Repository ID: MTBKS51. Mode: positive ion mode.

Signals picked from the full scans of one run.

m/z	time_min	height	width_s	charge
139.972	0.15	4.4e1	7	-
145.936	0.19	3.9e1	4	-
186.961	0.23	5.5e1	5	-
143.965	0.24	6.7e1	41	-
117.938	0.25	4.2e1	4	-
158.009	0.36	6.9e1	21	-
145.938	0.37	5.1e1	3	-
186.965	0.38	5.3e1	3	-
182.976	0.40	5.7e1	12	-
182.973	0.45	4.0e1	3	-
182.976	0.55	4.1e1	5	-
145.937	0.56	4.7e1	5	-
117.942	0.58	4.5e1	15	-
186.963	0.60	5.5e1	14	-
143.968	0.65	5.5e1	5	-
118.948	0.66	6.1e1	31	-
112.118	0.68	5.0e1	4	-
112.115	0.68	4.4e1	6	-
129.143	0.70	6.0e1	6	-
231.922	0.70	4.2e1	4	-
556.861	0.71	8.7e1	3	-
149.961	0.71	6.7e1	4	-
296.948	0.71	6.7e1	3	-
110.271	0.71	6.5e1	3	-
105.008	0.71	6.3e1	4	-
655.863	0.71	6.2e1	3	-
672.832	0.71	4.5e1	3	1
225.994	0.72	2.0e2	4	1
151.042	0.72	1.9e2	4	-
224.996	0.72	1.7e2	3	-
114.992	0.72	1.5e2	4	-
640.881	0.72	1.4e2	3	-
214.923	0.72	1.3e2	3	-
201.981	0.72	1.3e2	3	-
312.925	0.72	1.3e2	4	-
384.930	0.72	1.2e2	3	-
382.935	0.72	1.2e2	3	-
638.885	0.72	1.1e2	3	-
268.953	0.72	1.0e2	3	-
183.970	0.72	9.0e1	4	-
442.883	0.72	8.6e1	3	-
656.858	0.72	8.5e1	3	-
123.046	0.72	8.5e1	4	-
398.910	0.72	8.4e1	3	-
263.940	0.72	8.2e1	3	-
540.885	0.72	7.6e1	4	-
654.861	0.72	7.6e1	2	-
239.974	0.72	7.4e1	5	-
216.957	0.72	7.0e1	2	-
100.029	0.72	7.0e1	4	-
328.903	0.72	6.9e1	3	-
270.955	0.72	6.3e1	4	-
415.882	0.72	6.2e1	3	-
526.908	0.72	6.1e1	4	-
267.935	0.72	5.2e1	3	-
130.023	0.72	5.0e1	4	-
643.879	0.72	4.4e1	3	-
151.958	0.72	4.4e1	3	-
300.905	0.72	4.1e1	4	-
416.885	0.72	4.1e1	4	-
110.317	0.72	3.7e1	3	-
413.884	0.73	1.1e2	4	-
184.968	0.73	1.0e2	3	-
383.933	0.73	6.8e1	3	-
314.931	0.73	5.5e1	4	-
255.949	0.73	4.8e1	4	-
129.027	0.73	4.3e1	3	-
671.840	0.73	4.3e1	2	-
444.881	0.73	4.2e1	3	-
133.003	0.74	6.4e1	3	-
153.040	0.74	3.8e1	4	-
1312.297	0.78	1.6e2	2	-
1055.449	0.79	1.4e2	4	-
1139.389	0.79	1.3e2	2	-
1053.443	0.79	1.3e2	2	-
1011.469	0.79	1.0e2	2	-
462.768	0.79	1.0e2	3	-
374.813	0.79	1.9e2	3	-
546.732	0.79	1.9e2	3	-
962.516	0.79	1.8e2	3	-
294.854	0.79	1.4e2	3	-
928.488	0.79	1.1e2	2	-
1264.328	0.79	1.0e2	2	-
1270.315	0.79	7.4e1	2	-
874.517	0.80	1.8e2	2	-
784.579	0.80	1.8e2	2	-
792.548	0.80	1.7e2	3	-
618.665	0.80	1.6e2	3	-
876.510	0.80	1.4e2	2	-
1038.460	0.80	1.2e2	3	-
1020.441	0.80	1.0e2	2	-
174.900	0.84	1.8e2	6	-
275.855	0.84	1.2e2	2	-
310.831	0.84	1.0e2	5	-
105.116	0.85	1.1e2	4	-
104.361	0.85	8.7e1	2	-
131.061	0.85	5.5e1	3	-
214.066	0.86	8.7e1	3	-
102.058	0.86	6.6e1	4	-
159.084	0.87	9.9e1	4	-
219.033	0.87	7.3e1	4	-
455.121	0.89	2.0e2	2	-
353.089	0.90	1.1e2	2	-
531.072	0.92	1.7e2	2	-
117.078	0.92	1.4e2	3	-
490.175	0.92	1.2e2	3	-
797.077	0.92	6.8e1	3	-
476.169	0.92	6.5e1	3	-
563.075	0.92	5.3e1	4	-
265.081	0.93	2.0e2	3	-
103.024	0.93	1.9e2	2	-
325.117	0.93	1.3e2	3	-
775.089	0.93	1.3e2	2	-
124.043	0.93	1.3e2	2	-
303.037	0.93	1.2e2	5	-
127.044	0.93	1.1e2	3	-
820.074	0.93	9.0e1	2	-
145.056	0.93	8.5e1	2	-
279.054	0.93	7.2e1	3	-
263.094	0.93	7.1e1	7	-
743.081	0.93	6.8e1	3	-
133.063	0.93	5.0e1	7	-
157.020	0.93	4.9e1	4	-
872.058	0.93	4.9e1	3	-
377.052	0.93	4.0e1	3	-
378.056	0.94	1.6e2	3	1
256.088	0.94	1.6e2	3	-
846.976	0.94	1.3e2	2	1
776.086	0.94	1.1e2	4	-
1042.165	0.94	1.0e2	3	-
141.023	0.94	7.8e1	3	-
758.115	0.94	6.9e1	3	-
958.118	0.94	6.4e1	3	-
189.047	0.94	4.8e1	4	-
894.963	0.94	4.7e1	3	-
264.028	0.94	4.6e1	5	-
416.011	0.94	4.3e1	4	-
338.056	0.94	4.1e1	3	-
482.109	0.95	1.4e2	3	-
454.977	0.95	5.1e1	7	-
477.971	0.95	4.1e1	4	-
845.983	0.95	3.7e1	4	-
499.956	0.96	1.4e2	4	-
455.967	0.96	1.1e2	5	-
501.958	0.96	5.6e1	3	-
431.980	0.96	6.7e1	6	-
589.901	0.96	4.7e1	5	-
231.000	0.97	8.7e1	5	-
175.123	0.98	6.1e1	7	-
118.090	0.99	1.1e2	5	1
495.019	1.00	5.1e1	8	-
430.969	1.04	5.5e1	6	-
136.047	1.05	6.8e1	3	-
431.976	1.06	8.7e1	4	-
193.934	1.10	4.1e1	12	-
130.055	1.11	6.9e1	8	-
346.051	1.13	5.3e1	6	-
229.970	1.14	4.7e1	6	-
233.063	1.15	4.4e1	5	-
263.021	1.16	8.0e1	5	-
310.095	1.18	1.1e2	10	-
233.065	1.18	5.4e1	7	-
256.087	1.18	6.9e1	5	-
124.044	1.18	6.4e1	4	1
177.043	1.18	5.3e1	8	-
256.092	1.19	6.9e1	6	-
141.022	1.19	5.4e1	7	-
229.961	1.19	5.0e1	4	-
340.084	1.19	4.6e1	5	-
182.036	1.25	1.8e2	3	-
477.964	1.25	1.5e2	3	-
344.088	1.25	1.5e2	4	-
382.044	1.25	1.1e2	3	-
397.000	1.25	1.1e2	3	-
479.965	1.25	5.6e1	3	-
731.130	1.25	4.8e1	2	-
118.090	1.28	1.5e2	4	-
277.037	1.29	1.1e2	12	-
118.947	1.29	3.8e1	36	-
130.090	1.29	9.3e1	3	-
302.140	1.29	4.4e1	3	-
128.958	1.32	5.3e1	7	-
133.036	1.43	6.1e1	6	-
346.054	1.43	5.1e1	9	-
233.065	1.44	1.1e2	8	-
150.063	1.44	1.0e2	7	-
615.175	1.45	8.4e1	3	-
361.009	1.45	6.4e1	7	-
162.027	1.45	7.8e1	10	-
251.076	1.45	6.5e1	3	-
669.094	1.45	4.1e1	5	-
362.014	1.46	7.4e1	5	-
308.528	1.46	6.5e1	4	-
308.598	1.46	3.6e1	5	-
340.085	1.47	8.2e1	3	-
664.116	1.49	7.6e1	6	-
482.109	1.50	1.3e2	5	-
117.940	1.52	3.8e1	23	-
277.033	1.54	4.8e1	4	-
158.009	1.56	4.5e1	22	-
